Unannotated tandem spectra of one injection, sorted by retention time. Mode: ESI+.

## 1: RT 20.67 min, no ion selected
816.6496   100; 692.6133   77; 832.8076   31; 818.8154   24; 833.7677   23; 721.4558   19; 808.7933   18; 834.5830   15; 723.6757   14; 749.7774   14; 814.9424   12; 817.7870   12; 790.8890   10; 788.9911   9; 820.4744   9; 676.5833   9; 845.0836   9; 806.7134   8; 751.5845   8; 804.7372   8; 835.4983   8; 779.5010   7

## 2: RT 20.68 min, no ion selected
692.6977   100; 816.7526   80; 806.6555   60; 807.7418   56; 820.8317   40; 817.6993   39; 832.6375   29; 819.9230   29; 818.7650   28; 834.9071   28; 750.8278   28; 693.8333   22; 805.8922   21; 833.8194   19; 791.0000   16; 749.5167   16; 808.8333   16; 837.1674   15; 719.2503   15; 707.8342   14; 801.6677   14; 648.1667   13

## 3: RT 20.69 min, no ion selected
692.5485   100; 806.6797   80; 816.7128   67; 691.6597   55; 778.2574   50; 779.0775   49; 817.6663   45; 834.8244   40; 663.2527   37; 769.8344   35; 807.7738   30; 805.7009   29; 631.6692   27; 804.4127   27; 820.6797   25; 833.7856   23; 693.6232   23; 790.8410   21; 848.7648   21; 821.8949   21; 783.7507   20; 808.9161   20

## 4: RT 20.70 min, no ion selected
816.9180   100; 817.7121   96; 692.7209   84; 834.6306   72; 631.6170   48; 691.2090   47; 832.8416   47; 806.6349   46; 807.8367   44; 822.7712   39; 820.8630   33; 835.7849   28; 804.6503   28; 752.6680   24; 818.9803   20; 808.7659   19; 802.9318   18; 735.7505   16; 819.7173   16; 778.7831   16; 811.0000   16; 723.7356   15

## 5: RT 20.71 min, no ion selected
692.5383   100; 834.8738   64; 816.8343   61; 818.7779   48; 693.8406   47; 781.0856   36; 832.9549   31; 782.0002   26; 734.7220   24; 806.8098   22; 788.0269   22; 610.6667   21; 735.9503   20; 621.6595   20; 777.3333   20; 805.5975   19; 833.7503   18; 647.5862   16; 704.3341   16; 817.7795   16; 749.7346   16; 821.7869   16

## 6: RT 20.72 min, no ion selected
692.4985   100; 817.7705   83; 816.8721   49; 806.8676   35; 818.9015   33; 834.7506   32; 831.5682   32; 807.5623   31; 820.7672   28; 832.7542   27; 779.8932   25; 804.0004   25; 788.5833   21; 693.5747   18; 649.7523   16; 791.9915   15; 819.7834   15; 793.5000   14; 796.6696   13; 611.5833   13; 715.7503   13; 808.6899   13

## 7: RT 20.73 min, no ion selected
816.8123   100; 692.5947   100; 817.7413   54; 693.5767   53; 804.7877   48; 819.6339   40; 834.8754   34; 691.5856   33; 806.5424   29; 814.5026   24; 723.7258   24; 815.9103   21; 749.8652   18; 663.8342   17; 792.8884   17; 805.6624   17; 818.9553   16; 820.8531   14; 774.6667   14; 623.2591   13; 771.1667   13; 666.0154   13

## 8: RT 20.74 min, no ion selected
816.8257   100; 692.6664   72; 806.7910   51; 694.4643   44; 834.7950   41; 693.6288   40; 832.7421   40; 817.8163   36; 788.7231   36; 819.6666   35; 691.8787   34; 706.2508   31; 807.8251   26; 796.1746   23; 831.7006   23; 820.5222   22; 804.7727   21; 681.1702   21; 835.7845   19; 762.6953   18; 821.5006   18; 619.5508   18

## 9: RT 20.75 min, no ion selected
816.7770   100; 692.7085   61; 817.7132   41; 832.5950   31; 834.7692   29; 806.7205   29; 693.6819   26; 829.7505   22; 807.8602   20; 766.2537   18; 818.8290   18; 794.8358   16; 736.3375   16; 790.7948   15; 815.6340   13; 820.6888   12; 831.7513   12; 621.0833   10; 743.6671   10; 842.7534   10; 788.6421   10; 778.7489   10

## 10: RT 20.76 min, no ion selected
816.7570   100; 834.8483   64; 818.7443   63; 692.5646   55; 817.6537   50; 832.6055   44; 806.6913   43; 833.8641   42; 804.9285   34; 820.6945   32; 819.7767   31; 745.4753   23; 821.7983   23; 749.6927   21; 665.5841   20; 693.6685   20; 743.5872   20; 822.9645   18; 790.9454   18; 809.0248   18; 809.6694   18; 724.0000   14

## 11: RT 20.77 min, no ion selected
816.7420   100; 832.8946   89; 693.6773   84; 692.6885   69; 806.7493   67; 817.8668   61; 834.6655   52; 807.8881   45; 818.8221   36; 833.8099   34; 820.9189   34; 790.9341   33; 762.8381   32; 804.8105   31; 815.7888   26; 780.7040   23; 876.8363   19; 837.6306   17; 821.9395   16; 788.7976   16; 609.5026   16; 730.5839   14

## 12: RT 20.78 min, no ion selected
816.7029   100; 692.6063   79; 817.7193   63; 806.7100   55; 818.7899   35; 832.7479   32; 693.5601   29; 804.6968   20; 749.8292   20; 705.5015   18; 835.7620   17; 694.9069   13; 734.7725   13; 788.6677   13; 808.6346   12; 637.7517   11; 820.8067   11; 664.6677   11; 792.0017   11; 609.8333   10; 792.6693   9; 789.7304   9

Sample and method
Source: Mus musculus
Acquired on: TSQ Altis
Run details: material: cerebrum (brain); treatment: control diet (OpenStandard Diet); sample source: Cerebrum; chromatography: None (Direct infusion)
Study: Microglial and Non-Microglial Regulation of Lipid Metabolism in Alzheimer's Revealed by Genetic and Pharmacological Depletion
